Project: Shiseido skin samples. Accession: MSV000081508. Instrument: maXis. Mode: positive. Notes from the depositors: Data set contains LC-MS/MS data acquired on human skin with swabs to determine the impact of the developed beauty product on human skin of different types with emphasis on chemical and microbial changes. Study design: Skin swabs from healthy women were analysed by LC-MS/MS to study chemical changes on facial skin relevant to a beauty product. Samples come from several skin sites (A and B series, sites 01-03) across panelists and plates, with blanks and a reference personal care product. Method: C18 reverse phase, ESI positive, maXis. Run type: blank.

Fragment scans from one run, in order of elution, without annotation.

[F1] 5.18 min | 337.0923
Ion m/z	rel_int
211.9176	57
212.9199	63
227.0264	30
239.8758	69
270.8799	52
274.8925	50
276.9087	34
283.8587	52
290.8987	31
302.8601	70
320.8961	43
328.9071	100
334.8897	51
335.1389	36

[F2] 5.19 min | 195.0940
Ion m/z	rel_int
95.0483	22
135.0404	8
136.0078	10
136.0712	10
149.0726	2
152.9506	12
153.9538	9
161.0742	10
164.0751	12
167.0701	100
168.0738	27
176.9784	33
177.0060	8

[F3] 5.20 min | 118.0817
Ion m/z	rel_int
95.8014	3
109.5092	18
115.5257	24
115.7470	7
118.0823	100

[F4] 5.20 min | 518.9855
Ion m/z	rel_int
115.0780	17
146.9937	39
232.9214	19
247.8700	34
250.9109	33
287.0121	22
310.8361	16
370.3790	24
375.8718	26
387.0119	17
390.8143	23
412.3466	24
426.8335	31
466.9785	19
472.3052	29
489.4861	25
491.3079	31
498.4835	21
499.0018	35
499.5066	24
504.8115	19
507.4995	100
508.0000	75
508.5099	39
510.0088	26
516.5040	35
516.9599	35
517.2958	27

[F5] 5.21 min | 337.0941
Ion m/z	rel_int
243.0106	100
281.0636	69
298.9118	51
318.1488	54
320.9568	29
329.8868	73
335.2118	54
335.2386	99

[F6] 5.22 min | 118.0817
Ion m/z	rel_int
100.0237	13
118.0857	100

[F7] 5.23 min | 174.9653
Ion m/z	rel_int
155.9879	99
156.9646	100
159.8841	48

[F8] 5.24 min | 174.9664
Ion m/z	rel_int
130.0411	45
156.9580	100
158.0723	82

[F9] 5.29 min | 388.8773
Ion m/z	rel_int
211.9565	73
216.0482	56
247.8695	76
255.8807	83
261.9189	100
265.1110	16
280.8709	36
290.9591	40
292.8772	34
297.1393	40
308.9116	77
314.8416	43
316.8449	36
321.9816	44
328.9219	44
329.8849	46
332.8750	32
333.1392	48
334.8616	46
335.8652	54
339.2500	66
339.9042	64
341.2006	24
352.8762	64
358.0695	13
361.3660	65
368.8806	79
380.3878	50

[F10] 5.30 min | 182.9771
Ion m/z	rel_int
99.9472	23
108.9553	20
124.0320	12
125.0353	21
131.9753	15
141.9610	15
148.9758	40
158.9705	17
159.9703	100
162.0031	32
177.9832	34

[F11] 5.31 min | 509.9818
Ion m/z	rel_int
95.0057	25
165.9422	14
216.9497	20
225.8952	21
319.9430	27
321.9168	21
330.9674	32
377.4530	15
386.9750	17
399.1743	14
433.9365	22
451.7439	24
453.9649	18
454.2416	20
455.5318	28
483.7885	15
489.9795	23
493.9102	15
495.4309	21
498.4837	83
499.2815	19
499.8128	18
502.7896	34
506.4102	31
506.8103	15
507.4937	100
507.9642	15
508.0239	15

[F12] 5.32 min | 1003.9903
Ion m/z	rel_int
502.8666	19
529.8016	6
539.6983	20
702.6507	15
733.1392	10
752.2078	36
754.6879	20
754.8706	5
776.1603	19
807.4149	25
837.5793	14
862.1269	29
897.5325	9
921.9904	7
922.6689	15
929.7133	8
940.5916	26
943.9946	100
944.9772	26
946.0170	7
947.0759	15
948.7395	12
955.2443	27
1000.6122	16

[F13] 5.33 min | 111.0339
Ion m/z	rel_int
74.9979	46
79.0122	33
87.0041	100
88.1070	52
92.9397	40
97.0256	33
99.0073	55

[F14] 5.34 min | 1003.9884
Ion m/z	rel_int
89.0555	10
254.0735	12
504.4387	13
656.2166	14
666.3845	6
695.7166	16
735.0981	10
743.1280	33
744.7000	19
754.6672	9
755.1658	17
771.6470	7
866.5766	14
873.6536	9
891.1548	16
901.9355	13
908.9140	20
943.9882	100
944.1819	9
945.0046	39
945.9776	16
946.3395	2
985.0328	8

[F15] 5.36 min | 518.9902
Ion m/z	rel_int
168.9795	14
218.9090	17
302.8658	21
322.8041	12
330.8536	17
335.3044	23
359.8666	16
376.9518	18
389.8647	36
395.4870	22
395.9008	16
396.8468	17
401.2167	16
410.0466	15
414.9819	17
419.2890	21
432.9333	17
480.4808	22
488.8271	19
489.3019	18
498.4855	41
498.5588	12
507.4933	100
508.5161	14
511.0126	25
512.0037	19
516.5329	23
517.0104	19

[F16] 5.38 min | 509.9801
Ion m/z	rel_int
211.1254	8
253.9754	13
319.0537	10
332.8548	12
367.2001	9
385.9314	9
401.7596	9
417.8455	9
431.8509	12
432.1883	15
434.2789	10
441.4370	14
452.5015	8
454.7846	8
459.3261	13
464.8650	12
483.7857	15
488.2883	11
488.4731	9
498.4908	14
498.9973	17
499.9837	11
502.9299	12
503.7096	8
504.8245	9
505.8405	10
507.4981	100
507.9931	21

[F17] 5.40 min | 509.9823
Ion m/z	rel_int
229.9149	23
247.9350	10
250.9122	15
290.8896	28
309.2150	17
310.8701	22
321.9267	16
341.9292	10
351.8468	34
372.8450	19
378.3132	39
379.8000	35
384.8755	12
386.8285	39
392.2713	21
431.9547	16
432.8342	41
446.8416	13
447.0349	15
451.5085	18
461.8204	27
490.7787	11
490.8438	19
498.4952	34
498.9845	20
507.4948	100
507.9979	37
508.0326	21

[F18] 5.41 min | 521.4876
Ion m/z	rel_int
246.9262	19
256.8737	17
270.9232	21
290.8979	30
299.9235	25
339.9375	23
353.1871	17
366.8552	23
368.8889	22
375.8141	21
378.9382	23
382.8083	32
408.8232	19
413.8654	38
434.8173	34
451.4958	41
466.8166	22
467.8328	32
470.7971	26
487.7850	41
493.8001	28
495.8274	22
498.4823	17
506.8209	14
507.4924	100
510.0036	57
517.0215	25
519.0100	34

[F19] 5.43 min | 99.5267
Ion m/z	rel_int
87.0037	100
88.0199	59
90.9416	63

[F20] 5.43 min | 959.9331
Ion m/z	rel_int
221.0956	67
259.1367	64
353.8568	91
406.8254	56
591.6807	93
601.0958	83
621.2789	100
623.0435	49
643.9440	74
702.1368	57
703.4972	18
707.8177	66
734.6646	84
735.6923	20
786.9887	38
818.7916	69
826.9891	34
849.2700	56
850.6328	70
866.6208	31
866.9998	69
916.0627	47
939.9262	64
944.7379	40
957.9735	48

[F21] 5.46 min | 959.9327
Ion m/z	rel_int
294.9019	51
353.0320	39
392.2990	19
411.7834	56
497.8052	63
607.0078	28
626.7474	33
633.3992	48
650.7690	40
692.2189	54
713.9492	27
729.2189	30
773.6826	38
782.1598	34
783.0311	27
790.1650	61
797.2166	100
820.3135	47
824.1777	37
840.6620	32
863.0196	65
885.1124	30
891.8193	34
903.9303	33
911.9176	27
941.9952	46
946.8470	22
957.9840	49

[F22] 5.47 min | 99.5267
Ion m/z	rel_int
79.0144	31
87.8813	9
88.0229	100
97.0267	100

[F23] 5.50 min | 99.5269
Ion m/z	rel_int
79.0157	100
88.0017	39
88.0206	89
97.0342	5

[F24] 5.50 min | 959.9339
Ion m/z	rel_int
454.9282	64
517.1901	86
586.7579	52
594.9586	48
619.7207	27
639.6725	68
665.8405	40
667.0897	15
724.7690	33
742.1985	20
744.6182	37
771.1656	71
776.4316	76
791.9185	82
795.8067	50
814.7097	100
830.0261	29
850.0755	25
853.2523	66
892.3369	82
902.1411	45
918.6356	40
923.5792	55
937.0711	52
942.0195	35
946.5982	35
950.9919	14
958.0040	37

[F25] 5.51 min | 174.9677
Ion m/z	rel_int
97.0987	19
148.0379	16
156.9666	15
174.9709	100

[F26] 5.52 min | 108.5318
Ion m/z	rel_int
86.3054	5
90.9492	56
91.0254	71
97.5132	25
98.5117	100

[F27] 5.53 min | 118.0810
Ion m/z	rel_int
118.0401	12
118.0864	100

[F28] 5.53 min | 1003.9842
Ion m/z	rel_int
167.0702	20
300.0644	9
302.2122	14
377.1424	14
450.8252	13
473.1974	15
490.0268	26
524.8320	5
569.3250	5
577.7638	20
677.9823	20
699.7613	19
841.2957	14
858.9603	14
860.9322	9
863.3301	20
914.6011	6
915.3743	20
922.0233	14
928.5786	9
930.2360	11
943.9165	11
943.9819	100
944.9866	17
949.1572	9
978.5309	10

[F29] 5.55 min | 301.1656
Ion m/z	rel_int
206.8771	92
212.9196	58
215.8874	95
233.9057	69
248.9487	43
268.9192	12
281.9302	100
284.1505	52
285.0258	60
292.8993	85
299.1828	77

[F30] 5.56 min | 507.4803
Ion m/z	rel_int
167.9316	35
217.0067	29
223.8902	31
246.8828	39
246.9175	60
275.9276	29
303.1552	49
317.3306	27
322.3879	29
331.8848	52
353.0342	30
359.8675	48
371.8821	28
373.8700	52
409.8592	36
422.0273	33
423.8149	36
433.3608	37
438.7350	59
448.8426	30
451.3044	34
454.7896	43
457.8203	44
464.0112	39
472.8431	29
479.8261	41
480.9616	33
498.4894	100

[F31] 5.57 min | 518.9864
Ion m/z	rel_int
230.1335	4
309.8905	23
319.9280	15
334.8506	11
336.9841	22
408.7946	10
427.8424	25
429.8404	28
431.8108	16
433.9247	22
438.8222	13
454.1355	8
465.8248	12
469.8262	15
474.9900	11
482.1722	17
482.2631	14
493.0179	18
498.5280	29
499.0038	24
500.7900	20
504.8262	25
505.2267	4
507.4980	100
508.0204	12
510.5058	21
516.5070	47
518.9877	26

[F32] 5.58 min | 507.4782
Ion m/z	rel_int
80.0517	37
266.9267	52
285.7331	7
291.9342	34
353.3560	52
360.8621	45
361.3848	32
378.8190	21
389.1577	49
391.8459	33
397.8545	29
402.9790	19
432.0251	40
435.7636	28
443.0513	16
444.1609	65
445.1043	10
465.9309	45
467.1354	36
471.9757	47
498.4968	100
499.8148	45
502.7934	19

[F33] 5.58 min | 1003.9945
Ion m/z	rel_int
355.0100	20
451.0278	12
528.7420	9
620.2451	18
628.7348	11
675.6476	20
701.3350	20
702.6465	15
720.6755	28
785.6483	30
810.6890	9
823.0836	22
830.6760	16
836.6527	29
862.6656	14
870.1484	20
914.6904	17
914.7695	15
919.3347	23
938.5780	23
943.9943	100
944.2040	12
944.6083	17
945.0160	51
945.0849	16
966.4894	12
984.8307	13
1000.9116	16

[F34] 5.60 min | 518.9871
Ion m/z	rel_int
159.0414	27
211.9105	22
211.9461	24
246.9144	26
259.9115	29
264.9248	20
271.9176	19
301.8182	13
321.9655	22
332.8744	33
358.3156	27
375.9523	29
381.7762	24
406.8729	21
433.9416	18
435.7813	27
451.9563	15
453.9395	31
456.0994	18
489.8095	19
490.0090	22
496.6652	9
498.4942	69
498.6653	30
500.8922	24
503.0375	33
507.4948	100
517.0649	15

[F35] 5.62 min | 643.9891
Ion m/z	rel_int
218.0976	73
284.8503	14
295.9275	62
336.9988	14
368.8791	72
417.8241	100
429.3387	18
435.8393	80
456.3326	47
468.8672	55
469.5301	12
479.8264	83
491.7192	91
493.9303	74
496.3088	70
506.8458	29
540.9755	30
554.6896	35
569.9438	76
605.8043	44
621.3430	55
628.0127	58
632.9526	11
642.1093	20

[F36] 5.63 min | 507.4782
Ion m/z	rel_int
128.9393	12
135.1154	64
276.8646	38
281.9062	38
285.3584	45
321.9320	46
330.8750	78
337.0164	43
339.3927	54
341.3943	57
342.8839	31
349.8991	54
391.2008	38
416.1275	21
435.7762	32
452.8364	8
454.9253	39
460.9362	82
467.3297	43
467.9474	70
469.8434	61
470.8026	74
480.3535	55
481.8236	37
498.4814	100
498.6610	57
498.7541	32
499.5068	34

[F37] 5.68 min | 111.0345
Ion m/z	rel_int
79.0163	100
88.0192	81
92.9608	13
98.9609	30
99.0094	24
100.0348	48

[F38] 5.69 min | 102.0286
Ion m/z	rel_int
79.0172	19
84.9563	19
88.0214	100
97.0279	37
100.0307	21

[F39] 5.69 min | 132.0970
Ion m/z	rel_int
87.1004	22
113.9603	42
132.1003	100

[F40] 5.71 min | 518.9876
Ion m/z	rel_int
155.0112	27
247.9273	24
263.0049	13
301.9156	11
317.9324	15
350.9680	14
365.8374	28
368.8019	35
385.4767	25
397.8467	24
444.8604	22
450.8057	17
453.9469	25
460.3276	29
460.4862	19
498.4940	20
498.9958	22
499.4872	15
507.4510	24
507.4987	100
507.6961	9
507.8257	12
508.0055	9
511.0154	28
514.8348	15
516.4868	29
516.9883	19
517.3079	11

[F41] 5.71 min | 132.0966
Ion m/z	rel_int
86.0946	80
113.9641	52
132.0970	100

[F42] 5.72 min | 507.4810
Ion m/z	rel_int
82.0897	14
190.9535	46
198.9134	63
257.2479	19
273.8894	66
295.8594	100
300.0378	80
320.8807	64
321.8905	91
324.8102	75
330.3920	69
339.3899	21
340.9258	51
346.3227	69
359.3168	77
371.8414	44
391.0174	82
414.3234	75
424.1879	93
424.8332	56
451.4833	82
451.8152	98
453.9493	72
454.7838	35
458.8139	60
478.8460	31
488.8054	56
498.4906	46

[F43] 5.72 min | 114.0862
Ion m/z	rel_int
95.3957	100

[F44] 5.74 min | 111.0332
Ion m/z	rel_int
86.9998	51
88.0247	100
92.9393	23

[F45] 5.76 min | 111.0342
Ion m/z	rel_int
79.0165	94
88.0177	100
90.9497	72
97.0274	87
99.0062	86
108.9542	78
109.0144	81
109.0420	80

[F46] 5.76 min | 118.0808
Ion m/z	rel_int
82.0094	100
97.0628	54

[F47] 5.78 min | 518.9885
Ion m/z	rel_int
150.9634	20
157.0447	29
193.9970	7
206.9929	16
255.1409	21
275.0402	22
305.2103	18
309.1509	15
312.8704	17
335.0008	26
347.9783	18
370.3139	27
431.9466	12
433.9480	30
437.8564	16
451.4973	22
453.9532	16
478.8938	12
488.8575	19
489.4933	30
498.4995	64
507.5009	100
508.0121	24
509.9972	18
510.0588	23
516.5099	25
516.8891	14
517.2954	23

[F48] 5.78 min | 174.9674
Ion m/z	rel_int
148.0226	89
156.9562	100
158.9709	44

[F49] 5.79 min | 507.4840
Ion m/z	rel_int
230.9305	51
256.9989	51
258.9673	33
266.9502	56
268.9194	43
276.8575	51
328.0194	33
330.7884	22
340.9126	34
352.2982	31
370.8994	33
372.0441	10
395.4849	45
417.6857	16
452.0562	41
460.4793	41
462.9782	30
473.8065	57
475.9408	20
484.9751	33
495.8028	34
498.5150	100

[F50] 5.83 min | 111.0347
Ion m/z	rel_int
77.9999	100
100.0339	99

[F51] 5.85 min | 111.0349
Ion m/z	rel_int
79.0158	65
87.3689	5
88.0212	100
90.5255	74
99.5269	33
100.5194	10
108.5467	10
